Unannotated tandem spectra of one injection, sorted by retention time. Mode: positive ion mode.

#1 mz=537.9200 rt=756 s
strong (>30%): 129.987 158.965 200.957 226.954 265.973 282.320
medium (5-30%): 91.979 138.072 197.977 214.263 216.922 230.939 231.926 235.913 239.971 243.946 252.879 254.274 286.316 298.917 299.923 306.169 311.296 329.252 330.886 337.029 427.028 469.110 469.187 497.373 508.805 517.275 527.857 535.341 535.469 536.352

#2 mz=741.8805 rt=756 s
strong (>30%): 226.955 265.967 336.940
medium (5-30%): 115.071 135.003 158.962 184.078 198.958 200.956 213.009 217.089 227.963 239.081 242.931 264.968 267.969 268.959 294.945 312.041 362.928 378.893 381.287 401.942 415.047 422.901 430.940 438.196 448.947 467.865 524.848 530.874 539.285 540.899 670.649 714.789 719.858

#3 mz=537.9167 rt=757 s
strong (>30%): 200.957
medium (5-30%): 129.990 130.988 132.993 135.023 150.129 158.960 159.976 159.993 197.976 199.003 216.928 221.975 226.954 227.951 242.981 243.946 265.965 268.305 279.187 281.296 282.316 294.950 298.921 301.210 366.404 367.910 451.506 466.295 483.551 492.545 493.563 535.303 535.345 535.470 535.603

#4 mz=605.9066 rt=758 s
strong (>30%): 158.967 200.956 226.953 265.964 282.318
medium (5-30%): 129.990 175.038 197.980 201.964 211.102 227.963 230.062 230.933 231.935 265.104 266.002 266.966 268.312 268.948 284.291 301.231 310.931 336.932 350.899 352.399 390.281 417.190 430.935 434.891 436.868 521.297 524.861 531.769 538.573 603.428 604.176

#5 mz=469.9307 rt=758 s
strong (>30%): 129.990 158.963 197.976 200.966 207.099 467.525
medium (5-30%): 116.051 137.056 159.043 226.955 227.960 256.140 265.957 308.902 369.026

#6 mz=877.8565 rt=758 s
strong (>30%): 150.134 158.962 223.107 226.957 242.925 265.966 294.944 402.940 404.913 430.910 439.889 469.930 472.914 485.014 490.865 525.819 538.924 540.890 567.921 568.894 608.896 641.155
medium (5-30%): 135.000 270.988 333.960 362.938 367.162 379.920 401.928 434.894 470.931 490.090 652.838 756.555 770.876 773.946

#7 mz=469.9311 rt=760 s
strong (>30%): 129.990 226.954
medium (5-30%): 90.985 116.051 130.997 137.061 156.140 158.965 193.088 196.979 197.983 198.970 200.951 215.068 221.972 236.054 238.150 238.909 265.963 267.078 284.882 313.889 335.110 380.871 467.288

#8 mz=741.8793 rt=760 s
strong (>30%): 158.965 200.954 226.955 265.968 336.933 404.919 430.924
medium (5-30%): 90.975 184.069 227.964 230.250 267.035 316.206 317.216 332.408 333.167 337.936 362.922 363.936 385.242 396.923 401.950 469.943 472.913 490.848 515.906 557.916 582.868 608.875 628.733 639.815 647.885 660.856 683.523 712.795 739.631

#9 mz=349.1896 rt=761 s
strong (>30%): 349.186
medium (5-30%): 217.025 224.065 309.326

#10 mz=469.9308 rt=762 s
strong (>30%): 129.990
medium (5-30%): 132.988 148.008 158.968 159.993 167.022 183.039 189.016 197.980 198.972 198.995 199.014 200.951 219.035 221.981 226.955 242.943 264.971 265.962 266.106 272.294 305.164 306.131 324.922 325.266 330.886 335.223 370.874 399.130 427.221 467.223
weak (<5%): 238.052 312.871

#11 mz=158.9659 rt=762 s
strong (>30%): 128.050 130.074 131.063 144.085 145.076 146.087
medium (5-30%): 92.022

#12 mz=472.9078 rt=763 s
strong (>30%): 129.989 135.001 135.037 151.133 200.952 226.957 265.966 290.021
medium (5-30%): 90.985 132.988 136.010 137.010 137.938 141.959 162.942 164.148 171.019 193.068 197.977 201.956 225.141 233.936 281.139 312.882 350.948 414.163 433.207 465.805 471.341 471.399
weak (<5%): 229.152

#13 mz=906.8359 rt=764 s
strong (>30%): 226.954 270.976 362.931 430.920 498.908
medium (5-30%): 141.055 158.966 200.965 227.981 228.958 242.928 265.965 294.940 363.937 364.927 430.778 431.923 432.918 435.093 455.511 467.981 566.894 587.881 594.825 608.882 616.838 634.881 635.900 702.928 707.624 770.473 786.883 795.762 837.745 838.839 840.593

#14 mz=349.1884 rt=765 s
strong (>30%): 349.187
medium (5-30%): 207.042 277.146 291.148 347.188 347.322
weak (<5%): 293.127

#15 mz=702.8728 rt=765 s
strong (>30%): 226.954
medium (5-30%): 132.990 158.966 228.956 294.941 362.930 363.933 430.917
weak (<5%): 129.990 133.087 135.002 135.055 150.136 177.089 179.065 184.076 230.933 281.941 291.032 295.949 327.002 339.294 366.008 421.204 432.932 434.898 443.008 463.231 466.866 475.233 498.903 502.887 568.885 570.794 633.353 699.516

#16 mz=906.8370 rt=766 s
strong (>30%): 226.954 362.935 430.920 498.909 566.888
medium (5-30%): 227.964 232.903 287.009 343.767 350.944 363.932 412.906 431.919 436.880 446.917 469.002 474.921 499.917 500.881 500.917 511.920 592.808 610.902 634.875 635.895 637.883 658.801 664.802 682.326 695.605 702.871 771.274 773.719 774.871 804.539 845.823

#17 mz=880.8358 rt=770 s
strong (>30%): 158.967 226.955 265.966 336.939 430.920 447.902 449.200 470.935 472.905 540.902 542.947 608.881 610.929 695.878 718.321
medium (5-30%): 194.998 217.110 227.285 235.092 284.909 537.911 605.919 609.088 649.573 673.911 676.849 677.811 697.812 746.913 752.788 767.741 778.754 803.280 808.625 810.573 878.601

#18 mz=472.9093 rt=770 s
strong (>30%): 129.992 130.990 134.016 135.004 136.010 165.052 172.117 200.953 201.018 240.916 268.967 270.988 271.116 373.239 471.375
medium (5-30%): 158.973 173.123 175.989 180.103 221.978 232.745 266.964 339.155 383.252 402.848 470.330 471.321

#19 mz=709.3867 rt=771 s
strong (>30%): 226.951 242.931 366.210 430.934 456.038 706.520 709.394
medium (5-30%): 184.083 200.951 227.956 239.996 258.912 265.971 268.957 270.978 271.155 297.021 310.927 336.916 352.900 358.949 375.226 404.917 417.170 435.156 436.868 441.142 445.920 446.895 518.371 573.236 607.429 624.817 663.468 707.338 707.550

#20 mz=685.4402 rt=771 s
strong (>30%): 158.964 226.953 685.439
medium (5-30%): 135.007 159.966 164.013 197.985 200.951 208.008 213.001 216.925 230.930 265.959 274.040 293.219 294.948 297.278 308.906 327.046 336.930 345.155 362.925 366.941 411.119 417.930 429.082 430.915 470.939 472.923 474.947 570.885 608.906 661.209 670.469 682.633 683.435

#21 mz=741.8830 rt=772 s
strong (>30%): 200.958 226.954 265.964 336.930 362.934 401.937 430.926 472.913
medium (5-30%): 129.988 135.004 158.967 184.077 228.956 242.934 270.939 294.939 311.935 333.947 363.936 378.885 379.916 381.307 404.916 411.890 438.108 466.914 469.963 498.972 509.820 537.936 555.113 579.902 737.744 739.550 739.594 739.788

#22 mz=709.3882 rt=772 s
strong (>30%): 90.975 135.004 158.964 226.956 243.943 265.967 352.906 362.924 363.184 369.213 371.887 379.917 381.295 407.427 472.919 474.934 535.880 707.465 709.388
medium (5-30%): 129.990 136.121 200.956 242.937 251.129 270.978 286.905 336.941 401.938 422.892 423.224 437.188 502.896 576.878 643.528 673.306 707.503

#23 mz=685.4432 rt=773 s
strong (>30%): 150.139 158.965 226.954 273.171 297.035 336.923 372.156 384.145 400.961 420.906 434.898 469.933 473.906 498.892 539.928 546.854 617.568 682.437 683.330 683.422 683.658 685.451
medium (5-30%): 206.899 237.113 242.928 285.928 326.912 361.147 397.238 400.989 405.914 430.101 472.897 572.898 617.521 673.151

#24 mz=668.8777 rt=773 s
strong (>30%): 226.956 362.930
medium (5-30%): 133.989 135.002 136.114 158.964 170.024 200.959 220.960 228.953 260.905 270.992 284.268 298.924 311.939 317.939 322.176 329.248 333.963 336.930 363.924 380.961 393.915 395.208 401.236 406.905 410.946 430.931 437.255 465.234 497.173 550.934 566.888 611.467 640.837 665.397

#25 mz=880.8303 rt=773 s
strong (>30%): 226.953 404.952 430.906 469.933 474.955 498.918 542.945 566.908 605.910 608.890 742.899
medium (5-30%): 215.091 217.098 219.114 270.985 294.948 362.923 398.022 430.914 438.863 473.911 522.812 529.893 540.904 606.912 634.864 645.901 676.873 679.922 719.858 770.788 793.255 808.574 876.589 877.720 878.605

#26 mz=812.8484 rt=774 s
strong (>30%): 150.131 226.954 474.935 540.899
medium (5-30%): 151.135 168.985 174.947 184.078 198.981 200.951 209.023 215.033 242.929 266.970 270.969 336.943 362.932 378.336 399.281 401.948 403.000 404.926 469.936 472.905 498.899 505.166 566.912 569.910 605.911 607.919 608.881 611.960 635.880 742.584 743.691 810.617

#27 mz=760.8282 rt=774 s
strong (>30%): 226.953 362.935
medium (5-30%): 135.002 158.967 162.940 177.095 184.073 216.932 242.940 256.969 270.984 281.944 283.946 284.924 294.943 309.287 336.921 336.952 352.903 353.274 404.920 405.950 410.220 420.888 430.915 435.899 438.988 481.200 484.278 493.112 534.876 556.939 614.823 641.160 662.838 717.202

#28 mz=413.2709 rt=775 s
strong (>30%): 107.009 140.958 150.129 163.120 372.180
medium (5-30%): 121.063 134.097 343.136 343.232 357.280 369.236 371.154 397.232 411.361

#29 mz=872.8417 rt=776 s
strong (>30%): 158.962 226.954
medium (5-30%): 200.961 221.783 227.958 294.944 295.158 354.899 362.939 362.964 430.920 432.921 447.908 469.933 498.905 505.430 515.904 532.862 547.906 566.902 568.904 598.890 601.206 624.872 630.451 634.895 641.185 643.813 676.894 686.794 702.871 737.609 824.880 832.288 868.647 870.632

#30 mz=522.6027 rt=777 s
strong (>30%): 522.604
medium (5-30%): 158.965 200.955 216.921 226.951 230.930 251.053 252.965 254.287 265.272 268.308 280.099 294.953 317.936 321.177 325.371 352.956 364.194 366.911 385.128 385.175 519.572 520.784
weak (<5%): 132.991 162.942 250.965 270.307 282.312 307.159 329.245 343.165 385.316 388.950 464.530 482.226 518.371

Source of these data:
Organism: Homo sapiens
Acquired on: maXis
Study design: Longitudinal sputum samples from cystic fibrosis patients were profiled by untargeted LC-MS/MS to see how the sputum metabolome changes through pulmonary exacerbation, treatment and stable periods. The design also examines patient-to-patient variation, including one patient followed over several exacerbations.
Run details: method: Bruker maXis qTOF, positive mode, LC-MS/MS; material: sputum; clinical group: cystic fibrosis; extract: ethyl acetate then methanol
Dataset: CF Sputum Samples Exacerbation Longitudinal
